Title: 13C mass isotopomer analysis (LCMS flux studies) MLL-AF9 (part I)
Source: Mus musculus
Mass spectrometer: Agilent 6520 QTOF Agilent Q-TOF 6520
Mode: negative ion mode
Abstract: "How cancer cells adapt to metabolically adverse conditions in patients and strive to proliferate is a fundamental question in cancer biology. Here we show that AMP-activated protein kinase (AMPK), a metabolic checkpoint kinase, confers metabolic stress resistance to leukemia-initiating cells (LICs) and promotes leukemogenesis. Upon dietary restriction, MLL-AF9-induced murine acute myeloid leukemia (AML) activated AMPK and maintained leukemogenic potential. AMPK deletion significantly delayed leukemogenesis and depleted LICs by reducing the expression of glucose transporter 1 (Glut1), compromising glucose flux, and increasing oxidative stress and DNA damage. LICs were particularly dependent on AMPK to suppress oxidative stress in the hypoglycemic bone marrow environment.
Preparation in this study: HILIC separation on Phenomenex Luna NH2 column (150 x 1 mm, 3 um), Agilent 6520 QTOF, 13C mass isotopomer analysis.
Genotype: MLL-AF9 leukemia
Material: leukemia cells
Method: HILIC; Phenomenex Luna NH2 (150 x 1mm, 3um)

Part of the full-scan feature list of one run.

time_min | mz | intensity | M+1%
1.87 | 205.158 | 1.2e4 | 17
1.87 | 297.243 | 6.8e3 | 20
1.88 | 255.231 | 1.1e5 | 17
1.88 | 421.141 | 6.0e4 | 26
1.88 | 687.576 | 9.2e3 | 44
1.90 | 415.304 | 2.0e4 | 31
1.92 | 449.345 | 1.0e4 | -
1.93 | 283.263 | 8.1e5 | 19
1.93 | 818.488 | 1.0e4 | 52
1.95 | 724.486 | 6.3e3 | 75
1.97 | 417.320 | 6.7e6 | 26
1.97 | 59.014 | 9.2e5 | 2
1.97 | 715.608 | 3.8e4 | 47
1.97 | 564.343 | 2.9e4 | 37
1.97 | 491.356 | 1.2e4 | 33
1.98 | 533.395 | 6.8e3 | 46
1.98 | 435.289 | 6.5e3 | 35
2.00 | 426.356 | 2.2e4 | -
2.00 | 551.343 | 1.2e4 | 50
2.00 | 311.294 | 8.4e3 | 20
2.00 | 427.351 | 7.4e3 | -
2.03 | 445.352 | 8.0e4 | 28
2.07 | 402.313 | 2.0e4 | -
2.07 | 134.893 | 2.0e4 | 10
2.07 | 687.403 | 7.7e3 | 52
2.08 | 365.245 | 1.0e5 | 21
2.08 | 403.306 | 7.9e4 | 32
2.10 | 223.027 | 6.6e3 | -
2.12 | 611.361 | 2.1e4 | 52
2.12 | 116.928 | 1.0e4 | -
2.13 | 393.276 | 4.2e6 | 23
2.13 | 424.308 | 9.7e3 | -
2.15 | 491.343 | 2.8e4 | 41
2.18 | 421.308 | 1.1e5 | 26
2.18 | 527.316 | 1.9e4 | 42
2.18 | 587.319 | 1.5e4 | 48
2.20 | 435.323 | 9.2e3 | 33
2.22 | 459.365 | 7.2e3 | 34
2.25 | 677.548 | 8.8e4 | 55
2.27 | 449.339 | 1.4e5 | 27
2.27 | 233.153 | 4.4e4 | -
2.27 | 473.383 | 3.7e4 | 31
2.27 | 955.972 | 3.5e4 | 20
2.27 | 805.986 | 3.4e4 | 16
2.27 | 996.011 | 2.7e4 | 22
2.27 | 701.591 | 2.4e4 | 55
2.27 | 635.207 | 2.1e4 | 52
2.27 | 119.035 | 1.8e4 | -
2.27 | 705.992 | 1.3e4 | -
2.27 | 641.571 | 1.3e4 | 53
2.27 | 515.150 | 9.7e3 | 41
2.27 | 395.091 | 8.3e3 | -
2.27 | 681.540 | 8.1e3 | 30
2.27 | 896.016 | 7.7e3 | -
2.28 | 441.131 | 2.6e5 | 30
2.28 | 405.154 | 1.3e5 | 32
2.28 | 285.097 | 3.2e4 | 26
2.28 | 467.311 | 2.9e4 | 28
2.28 | 599.229 | 2.2e4 | 46
2.28 | 321.074 | 2.0e4 | 29
2.28 | 425.303 | 1.9e4 | -
2.28 | 479.171 | 1.1e4 | 39
2.28 | 409.305 | 1.1e4 | -
2.28 | 359.115 | 1.0e4 | 36
2.28 | 453.329 | 9.9e3 | 34
2.28 | 345.117 | 9.2e3 | 32
2.28 | 427.302 | 6.7e3 | 27
2.28 | 239.127 | 6.4e3 | -
2.30 | 519.108 | 4.4e4 | -
2.30 | 271.100 | 2.6e4 | -
2.30 | 521.106 | 2.2e4 | 31
2.30 | 465.295 | 1.5e4 | -
2.30 | 501.098 | 1.4e4 | 35
2.30 | 271.152 | 1.3e4 | -
2.30 | 525.142 | 1.1e4 | 44
2.30 | 724.482 | 7.1e3 | 58
2.30 | 211.078 | 7.0e3 | 19
2.32 | 235.180 | 3.5e4 | -
2.32 | 528.288 | 2.5e4 | 27
2.32 | 557.324 | 2.4e4 | -
2.32 | 325.032 | 1.0e4 | -
2.32 | 478.295 | 6.4e3 | -
2.33 | 554.345 | 4.1e5 | 29
2.33 | 530.301 | 2.8e5 | 27
2.33 | 480.308 | 8.9e4 | 26
2.33 | 580.360 | 8.5e4 | 32
2.33 | 552.330 | 2.6e4 | 30
2.33 | 506.323 | 2.1e4 | 30
2.33 | 526.316 | 1.8e4 | -
2.33 | 1025.636 | 1.3e4 | 46
2.33 | 391.286 | 9.3e3 | 28
2.33 | 564.357 | 7.9e3 | -
2.35 | 582.376 | 1.9e5 | 30
2.35 | 388.154 | 3.9e4 | 26
2.35 | 566.380 | 3.6e4 | 30
2.35 | 502.270 | 1.2e4 | -
2.35 | 1053.663 | 1.2e4 | 55
2.35 | 492.345 | 1.0e4 | -
2.37 | 558.330 | 1.5e5 | 28
2.37 | 540.365 | 1.3e5 | 29
